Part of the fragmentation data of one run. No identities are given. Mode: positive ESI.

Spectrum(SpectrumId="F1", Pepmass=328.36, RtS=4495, peaks={85.050: 12, 143.080: 10, 201.216: 12, 223.226: 12, 245.043: 17, 251.145: 27, 252.998: 65, 268.299: 53, 271.298: 8, 284.349: 25, 293.224: 6, 294.235: 10, 296.181: 19, 311.324: 100})

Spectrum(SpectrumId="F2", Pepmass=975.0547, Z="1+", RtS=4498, peaks={217.169: 5, 652.869: 5, 666.896: 6, 675.777: 7, 703.820: 4, 899.269: 19, 915.092: 6, 919.303: 17, 922.183: 27, 939.210: 8, 940.152: 49, 957.129: 92, 958.159: 100, 970.665: 8})

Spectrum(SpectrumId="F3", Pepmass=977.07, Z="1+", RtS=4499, peaks={675.809: 4, 677.808: 7, 703.856: 5, 705.811: 11, 921.175: 8, 922.083: 19, 928.169: 5, 941.149: 12, 942.171: 10, 958.554: 6, 959.210: 100, 960.246: 10})

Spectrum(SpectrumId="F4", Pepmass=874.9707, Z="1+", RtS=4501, peaks={522.628: 5, 562.763: 5, 575.600: 16, 577.710: 9, 578.837: 8, 579.715: 6, 590.754: 7, 601.478: 8, 603.690: 7, 689.783: 8, 840.112: 10, 856.233: 10, 857.286: 69, 858.055: 100})

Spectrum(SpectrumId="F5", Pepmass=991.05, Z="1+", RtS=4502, peaks={577.581: 55, 579.607: 9, 605.597: 63, 663.748: 9, 689.677: 72, 691.706: 100, 705.860: 7, 717.756: 64, 719.768: 21, 973.044: 6, 974.024: 11})

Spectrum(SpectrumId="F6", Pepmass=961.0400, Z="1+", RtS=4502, peaks={95.085: 19, 97.101: 13, 109.101: 21, 111.117: 13, 123.117: 19, 203.143: 15, 439.238: 26, 491.311: 15, 605.550: 22, 633.583: 11, 673.502: 14, 687.636: 16, 691.518: 28, 961.040: 100})

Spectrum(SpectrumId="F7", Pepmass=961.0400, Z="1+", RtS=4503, peaks={661.903: 5, 687.848: 5, 908.157: 13, 926.113: 100, 943.266: 12, 944.091: 64, 944.733: 6})

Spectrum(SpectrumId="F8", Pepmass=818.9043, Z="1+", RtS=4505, peaks={356.421: 5, 562.741: 5, 801.190: 29, 802.016: 100})

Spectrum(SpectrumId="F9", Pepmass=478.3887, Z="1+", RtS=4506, peaks={109.126: 6, 168.078: 20, 239.234: 7, 309.284: 10, 348.329: 14, 408.382: 11, 420.341: 10, 421.179: 7, 443.438: 17, 446.369: 7, 459.457: 6, 460.390: 100, 461.410: 71, 469.988: 16})

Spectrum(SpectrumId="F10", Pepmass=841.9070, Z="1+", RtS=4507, peaks={477.663: 9, 589.726: 13, 603.569: 15, 631.708: 10, 659.848: 9, 673.979: 10, 687.821: 14, 701.874: 9, 715.882: 11, 730.011: 10, 743.923: 9, 757.989: 15, 772.001: 13, 823.996: 100})

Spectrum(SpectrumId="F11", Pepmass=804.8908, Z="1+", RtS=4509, peaks={272.295: 8, 282.316: 12, 296.332: 31, 300.326: 100, 328.358: 6, 786.879: 10, 804.890: 50})

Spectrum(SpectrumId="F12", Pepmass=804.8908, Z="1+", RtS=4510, peaks={272.318: 6, 296.358: 15, 300.367: 100, 301.372: 11, 356.420: 4, 787.049: 59, 788.028: 34})

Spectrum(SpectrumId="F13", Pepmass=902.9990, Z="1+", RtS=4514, peaks={370.455: 5, 575.672: 5, 601.559: 8, 602.704: 5, 603.586: 100, 605.587: 7, 631.616: 7, 868.097: 6, 884.190: 15, 885.451: 65, 886.091: 92})

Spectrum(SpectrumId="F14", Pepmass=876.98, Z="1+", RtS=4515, peaks={352.395: 6, 562.630: 20, 563.633: 44, 564.637: 11, 590.661: 12, 591.665: 30, 592.668: 8, 618.692: 12, 619.695: 32, 620.699: 9, 647.727: 9, 857.964: 39, 858.967: 17, 876.975: 100})

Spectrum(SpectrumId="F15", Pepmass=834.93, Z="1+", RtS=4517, peaks={184.077: 10, 474.537: 13, 535.598: 23, 537.538: 7, 549.603: 12, 563.630: 44, 575.709: 9, 577.704: 10, 638.877: 12, 680.830: 81, 745.028: 7, 789.037: 7, 816.972: 34, 817.990: 100})

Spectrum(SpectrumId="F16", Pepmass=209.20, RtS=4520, peaks={139.167: 11, 149.027: 100, 167.043: 43, 191.044: 79})

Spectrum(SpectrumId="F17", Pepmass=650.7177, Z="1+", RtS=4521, peaks={300.334: 6, 328.375: 100, 338.397: 4, 370.370: 12, 408.479: 4, 412.483: 19, 454.496: 13, 496.589: 13, 594.698: 4})

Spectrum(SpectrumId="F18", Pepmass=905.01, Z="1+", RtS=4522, peaks={356.408: 7, 577.474: 12, 603.594: 18, 604.612: 7, 605.646: 36, 631.632: 4, 886.275: 11, 887.492: 65, 888.167: 100})

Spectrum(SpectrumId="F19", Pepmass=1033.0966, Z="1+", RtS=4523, peaks={745.828: 20, 761.897: 17, 945.117: 20, 949.872: 18, 962.169: 22, 968.053: 30, 977.074: 16, 980.208: 29, 982.151: 18, 984.040: 29, 998.198: 27, 999.902: 100, 1015.104: 77, 1016.060: 55})

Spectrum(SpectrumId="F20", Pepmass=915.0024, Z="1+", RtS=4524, peaks={578.692: 7, 648.835: 6, 788.920: 5, 816.927: 19, 831.073: 10, 857.039: 9, 859.057: 8, 873.110: 6, 879.100: 5, 880.063: 43, 883.068: 5, 896.435: 9, 897.112: 53, 898.078: 100})

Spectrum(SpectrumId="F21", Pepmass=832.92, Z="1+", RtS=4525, peaks={97.101: 5, 184.073: 100, 234.834: 5, 272.295: 7, 300.326: 17, 328.358: 6, 356.387: 13, 814.919: 11, 832.925: 89})

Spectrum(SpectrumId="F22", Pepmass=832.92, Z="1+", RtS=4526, peaks={184.034: 8, 328.376: 8, 356.388: 10, 815.035: 55, 815.951: 100})

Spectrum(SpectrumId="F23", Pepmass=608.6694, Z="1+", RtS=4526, peaks={282.316: 11, 296.331: 6, 300.327: 1, 338.379: 1, 352.394: 6, 356.389: 1, 454.498: 1, 520.582: 4, 538.592: 1, 590.661: 5, 591.666: 1, 608.671: 100})

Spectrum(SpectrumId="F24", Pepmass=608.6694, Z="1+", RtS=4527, peaks={282.308: 37, 296.323: 26, 352.411: 29, 353.394: 4, 356.410: 4, 454.521: 10, 520.633: 33, 538.636: 4, 590.712: 100, 591.722: 37})

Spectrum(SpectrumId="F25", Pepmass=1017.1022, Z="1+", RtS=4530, peaks={605.724: 9, 661.769: 7, 687.868: 6, 688.713: 6, 717.888: 16, 745.948: 5, 941.197: 9, 954.300: 7, 961.043: 12, 962.165: 9, 964.181: 45, 982.010: 81, 999.185: 100, 1000.138: 89})

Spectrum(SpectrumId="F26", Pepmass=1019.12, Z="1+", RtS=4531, peaks={605.616: 27, 633.568: 10, 689.835: 5, 691.685: 8, 717.856: 33, 719.840: 25, 745.800: 20, 773.917: 5, 963.953: 12, 983.207: 10, 984.241: 6, 1001.156: 100, 1002.187: 7})

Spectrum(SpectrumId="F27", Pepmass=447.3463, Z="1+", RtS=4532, peaks={85.106: 29, 99.095: 23, 141.128: 93, 149.069: 8, 289.083: 100, 307.183: 37})

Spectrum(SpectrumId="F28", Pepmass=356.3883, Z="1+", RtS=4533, peaks={173.144: 5, 339.420: 100})

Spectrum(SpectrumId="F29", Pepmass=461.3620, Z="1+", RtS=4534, peaks={83.067: 8, 85.075: 36, 113.139: 6, 141.060: 79, 149.096: 13, 155.085: 55, 289.104: 100, 303.175: 83, 307.150: 38, 321.183: 37, 443.457: 8})

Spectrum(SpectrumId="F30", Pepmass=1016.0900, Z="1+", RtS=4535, peaks={311.208: 8, 659.761: 8, 660.739: 14, 687.747: 10, 688.776: 25, 716.749: 22, 858.023: 8, 941.952: 16, 960.124: 15, 963.190: 13, 981.178: 100, 988.040: 9, 998.131: 69, 999.168: 93})

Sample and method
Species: Homo sapiens
MS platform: LTQ Orbitrap Velos
Extract: MPLEx chloroform phase (lipids)
Treatment: mock infection
Time: 36 h
Method: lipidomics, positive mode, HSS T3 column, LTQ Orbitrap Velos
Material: primary human microvascular endothelial cells
Study: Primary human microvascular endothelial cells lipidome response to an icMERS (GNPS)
